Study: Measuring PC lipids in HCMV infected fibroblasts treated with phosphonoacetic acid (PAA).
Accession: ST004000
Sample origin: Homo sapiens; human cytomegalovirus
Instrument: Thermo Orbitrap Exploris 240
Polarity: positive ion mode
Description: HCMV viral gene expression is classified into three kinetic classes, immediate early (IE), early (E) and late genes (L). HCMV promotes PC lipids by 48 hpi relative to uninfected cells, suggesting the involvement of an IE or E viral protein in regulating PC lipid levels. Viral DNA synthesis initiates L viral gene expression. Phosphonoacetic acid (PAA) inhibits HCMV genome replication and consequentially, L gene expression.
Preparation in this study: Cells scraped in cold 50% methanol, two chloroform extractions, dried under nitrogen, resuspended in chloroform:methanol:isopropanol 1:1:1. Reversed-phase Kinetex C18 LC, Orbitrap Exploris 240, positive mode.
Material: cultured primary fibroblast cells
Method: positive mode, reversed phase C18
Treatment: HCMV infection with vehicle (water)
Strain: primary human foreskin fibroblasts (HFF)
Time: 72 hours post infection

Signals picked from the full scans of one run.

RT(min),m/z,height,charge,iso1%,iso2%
9.67,821.522,8.9e4,-,-,-
9.67,699.594,7.3e4,-,-,-
9.70,899.729,7.7e5,1,36,11
9.70,443.219,9.5e4,-,-,-
9.70,590.478,9.2e4,-,-,-
9.72,278.246,7.3e4,-,-,-
9.73,779.796,3.9e5,1,51,-
9.73,765.781,2.6e5,1,43,-
9.73,751.764,1.8e5,-,-,-
9.73,737.750,1.7e5,-,-,-
9.73,205.086,7.8e4,-,-,-
9.75,660.665,5.1e5,1,40,-
9.75,700.657,3.1e5,1,65,-
9.77,948.741,1.7e5,1,57,-
9.77,762.528,9.5e4,-,-,-
9.77,559.494,8.1e4,-,-,-
9.77,886.725,7.4e4,-,-,-
9.82,924.741,2.4e5,-,-,-
9.83,698.628,1.0e5,-,-,-
9.83,518.384,1.0e5,-,-,-
9.83,367.336,7.6e4,-,-,-
9.83,251.164,7.6e4,-,-,-
9.83,628.603,7.5e4,-,-,-
9.83,238.167,7.1e4,-,-,-
9.83,864.626,7.1e4,-,-,-
9.85,670.635,5.8e5,1,39,-
9.85,635.597,4.1e5,1,44,-
9.85,712.681,4.0e5,1,63,-
9.85,754.728,3.9e5,1,52,-
9.85,726.697,3.7e5,-,-,-
9.85,675.590,3.5e5,1,43,-
9.85,740.713,2.1e5,-,-,-
9.85,419.316,1.1e5,-,-,-
9.85,821.190,8.9e4,-,-,-
9.86,1390.975,1.6e5,1,122,55
9.86,697.650,1.2e5,-,-,-
9.86,1395.931,1.2e5,1,95,-
9.86,696.650,1.1e5,-,-,-
9.88,1373.946,7.0e4,-,-,-
9.90,582.862,8.7e4,-,-,-
9.90,665.569,8.6e4,-,-,-
9.90,394.347,8.0e4,-,-,-
9.91,907.260,8.9e4,-,-,-
9.93,492.884,8.0e4,-,-,-
9.93,967.820,7.9e4,-,-,-
9.93,544.138,7.2e4,-,-,-
9.96,1416.990,1.5e5,1,89,-
9.96,862.647,6.9e4,-,-,-
9.98,925.745,1.8e5,-,-,-
9.98,722.666,1.2e5,-,-,-
9.98,423.326,1.1e5,1,33,-
9.98,661.616,1.1e5,-,-,-
9.99,1421.946,1.1e5,-,-,-
10.01,517.447,7.6e4,-,-,-
10.04,950.756,1.5e5,-,-,-
10.04,778.554,9.7e4,-,-,-
10.04,240.232,9.4e4,-,-,-
10.04,814.683,8.1e4,-,-,-
10.04,760.822,7.0e4,-,-,-
10.06,762.218,7.4e4,-,-,-
10.07,752.691,7.4e4,-,-,-
10.09,951.760,7.9e4,-,-,-
10.10,1443.006,1.2e5,1,90,-
10.12,900.741,7.6e5,1,56,19
10.12,324.247,8.4e4,-,-,-
10.12,383.331,8.0e4,-,-,-
10.12,217.107,7.4e4,-,-,-
10.14,1392.991,1.5e5,1,71,-
10.15,437.345,7.1e4,-,-,-
10.15,356.909,6.9e4,-,-,-
10.17,926.757,5.3e5,1,65,-
10.17,680.703,9.8e4,-,-,-
10.17,1397.947,9.5e4,-,-,-
10.18,630.618,2.9e5,1,48,-
10.18,536.165,9.4e4,-,-,-
10.20,1419.006,5.9e5,1,104,48
10.20,1423.961,3.6e5,1,111,47
10.20,1445.944,2.3e5,-,-,-
10.20,1401.980,1.9e5,1,85,43
10.20,707.491,9.7e4,-,-,-
10.20,858.730,8.2e4,-,-,-
10.20,318.244,7.8e4,-,-,-
10.22,953.776,1.2e5,-,-,-
10.22,367.336,1.1e5,-,-,-
10.23,612.182,8.5e4,-,-,-
10.25,1446.947,1.9e5,1,67,-
10.25,1467.927,1.4e5,1,94,-
10.25,355.070,9.1e4,-,-,-
10.27,582.862,8.2e4,-,-,-
10.30,1469.021,1.2e5,1,87,-
10.30,313.143,7.2e4,-,-,-
10.30,626.282,7.1e4,-,-,-
10.31,1449.976,2.6e5,1,71,51
10.31,698.666,2.5e5,1,67,-
10.31,663.629,1.8e5,-,-,-
10.31,782.760,1.8e5,1,57,-
10.31,740.713,1.7e5,-,-,-
10.31,1427.994,1.2e5,-,-,-
10.31,754.729,9.5e4,-,-,-
10.31,225.209,9.2e4,-,-,-
10.31,492.883,8.5e4,-,-,-
10.31,205.086,8.3e4,-,-,-
10.33,1445.020,3.9e5,1,97,-
10.33,1493.942,8.0e4,-,-,-
10.33,1495.957,7.6e4,-,-,-
10.33,1474.979,7.3e4,-,-,-
10.35,431.238,1.2e5,-,-,-
10.35,1472.962,1.2e5,-,-,-
10.35,952.772,1.2e5,-,-,-
10.35,725.684,9.1e4,-,-,-
10.35,828.692,9.0e4,-,-,-
10.35,766.730,7.0e4,-,-,-
10.36,724.681,1.1e5,-,-,-
10.36,808.776,9.0e4,-,-,-
10.36,210.185,7.7e4,-,-,-
10.39,1471.957,1.1e5,-,-,-
10.39,1438.981,7.4e4,-,-,-
10.41,1433.022,1.5e5,1,81,-
10.43,750.697,1.2e5,-,-,-
10.43,452.322,7.6e4,-,-,-
10.44,1471.037,2.0e5,1,85,-
10.44,1437.977,8.3e4,-,-,-
10.44,610.624,7.8e4,-,-,-
10.44,562.446,7.2e4,-,-,-
10.46,882.733,1.7e5,1,79,-
10.46,821.191,1.0e5,-,-,-
10.46,510.052,7.6e4,-,-,-
10.47,1426.981,1.1e5,-,-,-
10.47,1448.967,7.3e4,-,-,-
10.49,812.655,4.2e5,1,53,-
10.49,896.748,1.6e5,-,-,-
10.49,854.702,1.5e5,1,81,-
10.49,1476.994,1.3e5,-,-,-
10.51,1421.021,2.4e5,1,106,36
10.51,488.872,1.0e5,-,-,-
10.51,1403.995,9.6e4,-,-,-
10.51,467.383,7.1e4,-,-,-
10.52,1447.962,8.7e4,-,-,-
10.54,530.420,7.9e4,-,-,-
10.54,236.173,7.0e4,-,-,-
10.55,1430.010,2.2e5,1,115,51
10.55,842.708,1.1e5,-,-,-
10.55,546.452,9.4e4,-,-,-
10.55,884.749,8.7e4,-,-,-
10.55,324.247,8.7e4,-,-,-
10.57,1447.036,8.1e5,1,85,55
10.57,1451.992,5.0e5,1,94,51
10.57,1473.975,3.4e5,1,90,54
10.57,447.347,1.3e5,-,-,-
10.57,562.402,8.2e4,-,-,-
10.59,1495.957,1.7e5,1,95,70
10.59,217.107,6.9e4,-,-,-
10.60,872.651,1.1e5,-,-,-
10.60,206.190,8.4e4,-,-,-
10.60,574.446,8.0e4,-,-,-
10.60,560.871,7.6e4,-,-,-
10.62,632.634,1.3e5,-,-,-
10.65,1502.002,1.2e5,-,-,-
10.65,1497.051,9.7e4,1,80,-
10.65,570.457,8.8e4,-,-,-
10.65,592.457,8.6e4,-,-,-
10.65,311.234,8.2e4,-,-,-
10.65,978.789,8.2e4,-,-,-
10.65,531.462,7.1e4,-,-,-
10.65,661.617,7.0e4,-,-,-
10.65,306.290,6.9e4,-,-,-
10.67,928.772,1.7e5,1,86,-
10.68,1478.007,1.9e5,1,94,-
10.68,1499.989,1.0e5,1,84,-
10.70,955.791,1.3e5,-,-,-
10.70,1457.032,7.4e4,-,-,-
10.71,1473.052,2.8e5,1,90,-
10.71,651.866,8.0e4,-,-,-
10.71,980.804,7.2e4,-,-,-
10.73,1276.353,8.9e5,1,121,-
10.73,726.697,1.1e5,-,-,-
10.75,1461.054,8.1e4,1,82,-
10.76,856.723,1.1e5,1,57,-
10.76,1499.069,9.9e4,-,-,-
10.76,1423.038,9.7e4,1,87,-
10.76,912.782,7.5e4,-,-,-
10.76,520.436,7.2e4,-,-,-
10.78,954.788,1.8e5,-,-,-
10.78,824.770,1.3e5,-,-,-
10.80,740.676,1.7e5,-,-,-
10.81,1500.073,8.8e4,-,-,-
10.81,1427.992,8.6e4,-,-,-
10.81,213.204,8.2e4,-,-,-
10.81,562.446,7.2e4,-,-,-
10.83,512.416,9.3e4,-,-,-
10.84,1450.054,1.4e5,-,-,-
10.84,556.255,8.0e4,-,-,-
10.84,1432.024,7.0e4,-,-,-
10.86,705.421,9.9e4,-,-,-
10.86,546.452,8.0e4,-,-,-
10.86,238.167,7.2e4,-,-,-
10.88,862.647,9.4e4,-,-,-
10.89,766.692,2.3e5,1,62,-
10.89,1502.007,1.5e5,-,-,-
10.89,850.785,1.5e5,1,47,-
